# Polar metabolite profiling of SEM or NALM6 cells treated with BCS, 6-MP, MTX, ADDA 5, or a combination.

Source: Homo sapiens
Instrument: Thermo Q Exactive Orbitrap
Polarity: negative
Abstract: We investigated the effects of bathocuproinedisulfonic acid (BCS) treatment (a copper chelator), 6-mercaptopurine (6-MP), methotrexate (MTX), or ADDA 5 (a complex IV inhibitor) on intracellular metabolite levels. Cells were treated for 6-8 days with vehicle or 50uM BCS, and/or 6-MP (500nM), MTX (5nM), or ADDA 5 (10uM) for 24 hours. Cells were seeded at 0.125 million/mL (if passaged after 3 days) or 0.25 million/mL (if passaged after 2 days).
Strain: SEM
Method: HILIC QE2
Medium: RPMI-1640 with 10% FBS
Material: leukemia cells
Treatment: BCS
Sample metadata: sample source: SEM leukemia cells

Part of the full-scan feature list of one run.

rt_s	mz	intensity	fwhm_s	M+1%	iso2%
144	155.987	1.7e7	6	6	33
144	161.037	8.8e6	6	7	-
144	106.042	7.9e6	21	-	-
144	151.053	7.7e6	6	7	-
144	475.111	6.2e6	3	23	5
144	518.051	5.8e6	3	20	-
144	133.042	5.8e6	6	-	-
144	236.003	5.1e6	4	12	4
144	192.013	4.6e6	6	-	-
144	126.997	4.5e6	6	-	-
144	109.042	4.3e6	6	-	-
144	277.029	4.3e6	4	11	4
144	107.062	3.8e6	6	-	-
144	515.982	3.0e6	4	24	6
144	136.055	2.8e6	4	-	-
144	83.025	2.8e6	6	-	-
151	379.007	8.1e6	3	17	-
151	381.981	4.0e6	12	12	9
151	226.019	3.4e6	3	9	-
154	182.988	3.4e6	13	6	-
162	237.052	3.7e6	7	9	-
163	364.061	2.9e6	19	-	-
171	170.003	3.8e6	21	7	32
175	259.031	6.8e6	21	31	-
177	106.042	6.4e6	19	5	-
177	94.981	4.7e6	13	-	-
177	109.042	4.3e6	6	4	-
177	80.965	3.1e6	55	-	-
181	178.993	2.1e7	9	8	4
181	148.995	1.6e7	25	7	4
181	193.009	5.7e6	7	8	4
181	222.983	4.4e6	6	9	4
181	121.001	3.0e6	25	-	-
193	106.042	5.1e6	21	-	-
203	410.961	2.0e7	7	17	8
203	381.970	1.0e7	6	16	8
205	319.970	4.7e6	19	-	-
205	167.995	2.9e6	16	-	-
208	126.970	7.1e6	10	-	-
212	122.993	1.0e7	12	-	-
212	135.058	8.4e6	6	-	-
212	228.951	4.2e6	6	-	-
212	107.992	3.1e6	10	-	-
212	170.011	2.9e6	22	-	-
212	152.973	2.8e6	35	6	-
213	129.021	8.7e6	6	-	-
213	274.984	4.1e6	25	-	-
216	138.987	1.0e7	9	-	-
219	129.021	2.7e7	6	5	-
219	122.992	1.8e7	7	-	-
219	178.993	1.7e7	6	7	-
219	193.009	6.1e6	6	-	-
219	101.025	5.3e6	7	-	-
219	111.010	4.9e6	9	-	-
221	426.937	5.0e8	4	17	12
221	458.909	5.8e7	4	17	15
221	338.958	5.7e7	4	13	11
221	365.975	5.3e7	4	15	9
221	292.965	5.2e7	4	12	13
221	381.970	2.2e7	3	14	8
221	410.960	2.1e7	4	14	10
221	276.987	1.3e7	4	-	-
221	822.913	7.4e6	4	-	-
221	520.964	6.5e6	4	15	12
221	186.958	5.9e6	54	-	-
221	155.994	5.7e6	6	-	-
221	124.995	5.5e6	16	8	11
221	291.957	4.4e6	4	-	-
221	378.988	3.5e6	3	-	-
221	150.003	3.5e6	6	-	-
221	382.948	3.4e6	5	-	-
221	123.010	3.2e6	55	-	-
221	321.985	3.1e6	4	13	14
221	854.887	2.8e6	4	36	-
222	790.941	2.6e7	4	37	22
222	126.970	1.7e7	17	-	-
222	245.972	5.2e6	3	7	-
225	110.992	2.2e7	12	-	-
225	122.993	1.9e7	6	-	-
226	106.042	8.0e6	6	-	-
226	124.995	6.5e6	6	-	-
231	139.991	6.6e6	10	-	-
231	153.994	4.8e6	17	-	-
232	426.938	2.6e8	3	16	12
232	292.965	2.1e7	3	12	-
232	458.910	2.0e7	3	15	15
232	338.958	1.8e7	3	12	15
232	365.975	1.3e7	3	15	-
232	381.970	3.8e6	3	-	-
232	410.960	3.8e6	3	-	-
232	142.964	5.3e6	55	-	-
234	126.970	1.8e7	9	-	-
234	124.995	7.6e6	6	-	-
234	156.960	3.6e6	54	-	-
237	153.994	4.5e6	6	20	-
237	822.913	3.2e6	19	-	-
237	106.997	2.9e6	6	-	-
237	123.058	2.8e6	35	-	-
238	641.946	4.2e6	6	-	-
238	258.092	3.3e6	7	12	-
238	492.933	3.0e6	5	-	-
238	625.952	2.7e6	3	-	-
240	154.964	4.0e7	57	-	-
240	126.970	1.6e7	35	-	-
241	426.938	1.8e8	4	17	12
241	394.939	9.8e6	9	-	-
241	458.910	9.7e6	4	-	-
241	394.944	9.7e6	7	-	-
241	365.975	5.9e6	3	-	-
241	394.757	3.4e6	4	-	-
241	124.000	4.8e6	14	-	-
242	641.946	3.6e6	3	-	-
242	245.972	6.0e6	3	9	-
242	257.873	5.3e6	9	11	8
242	289.954	3.6e6	32	-	-
245	213.983	3.7e6	9	-	-
247	122.993	4.2e7	16	-	-
248	258.091	5.7e6	9	14	-
248	184.962	6.5e7	19	6	-
248	228.952	7.4e6	17	-	-
248	174.985	3.7e6	6	-	-
248	106.997	3.0e6	9	-	-
250	257.868	3.0e6	6	25	-
251	426.938	1.0e8	4	16	12
251	245.972	1.4e7	3	-	-
251	338.958	9.1e6	4	-	-
251	277.944	4.9e6	3	-	-
251	641.946	4.8e6	3	-	-
251	458.910	4.3e6	4	24	-
251	87.885	3.7e6	4	-	-
251	277.990	3.6e6	8	-	-
251	492.933	2.8e6	3	-	-
251	307.002	2.7e6	17	-	-
251	154.982	2.7e6	17	-	-
253	306.971	3.0e6	7	-	-
254	475.002	4.3e6	7	-	-
255	258.978	1.0e7	9	-	-
255	258.008	3.0e6	6	-	-
259	395.172	3.6e6	6	-	-
260	122.993	5.4e7	13	-	-
260	153.994	7.8e6	10	-	-
260	87.885	7.5e6	10	-	-
260	394.987	6.0e6	12	-	-
260	794.939	4.0e6	7	-	-
260	394.931	3.8e6	12	-	-
260	822.913	3.4e6	9	-	-
260	398.967	2.8e6	3	-	-
260	138.970	2.7e6	19	-	-
261	258.091	7.1e6	10	13	18
261	245.972	5.8e6	5	-	-
261	641.946	4.9e6	3	-	-
261	625.952	3.9e6	3	-	-
261	492.933	2.9e6	4	-	-
261	139.991	2.2e7	30	-	-
261	162.003	5.3e6	16	-	-
261	258.004	4.4e6	7	-	-
263	140.983	1.3e7	27	-	-
265	229.959	4.5e6	39	-	-
266	306.967	4.9e6	29	-	-
267	124.000	8.3e6	35	-	-
267	226.009	4.9e6	27	-	-
267	228.997	3.7e6	3	-	-
268	122.993	5.1e7	10	-	-
268	140.983	1.5e7	9	-	-
268	124.995	1.4e7	101	-	-
268	107.992	1.1e7	90	-	-
268	111.996	4.3e6	103	-	-
268	214.996	3.7e6	49	-	-
268	258.008	2.7e6	10	-	-
270	185.970	5.5e6	110	-	-
270	123.988	4.6e6	12	-	-
270	121.001	3.7e6	69	-	-
272	394.758	3.8e6	14	-	-
272	382.966	3.6e6	13	-	-
274	257.872	9.5e6	19	-	-
274	153.994	8.8e6	4	-	-
274	245.972	6.3e6	4	-	-
274	275.972	6.2e6	13	-	-
274	124.988	3.4e6	20	-	-
279	122.993	5.0e7	6	-	-
279	258.091	9.4e6	19	14	-
279	245.972	9.0e6	3	-	-
279	229.959	3.9e6	17	-	-
279	260.969	3.5e6	3	-	-
279	202.988	3.4e6	33	-	-
279	206.991	2.9e6	35	-	-
280	394.944	9.3e6	4	-	-
280	395.175	4.1e6	5	-	-
283	153.994	7.5e6	7	-	-
283	94.996	4.4e6	51	-	-
283	228.951	2.8e6	7	-	-
284	106.997	6.1e6	36	-	-
284	174.985	5.5e6	22	-	-
286	394.754	3.7e6	8	-	-
289	138.003	1.0e7	14	-	-
289	168.985	9.5e6	113	-	-
289	201.003	5.7e6	36	-	-
289	164.990	4.7e6	48	-	-
289	182.011	3.8e6	23	-	-
289	364.992	3.1e6	3	-	-
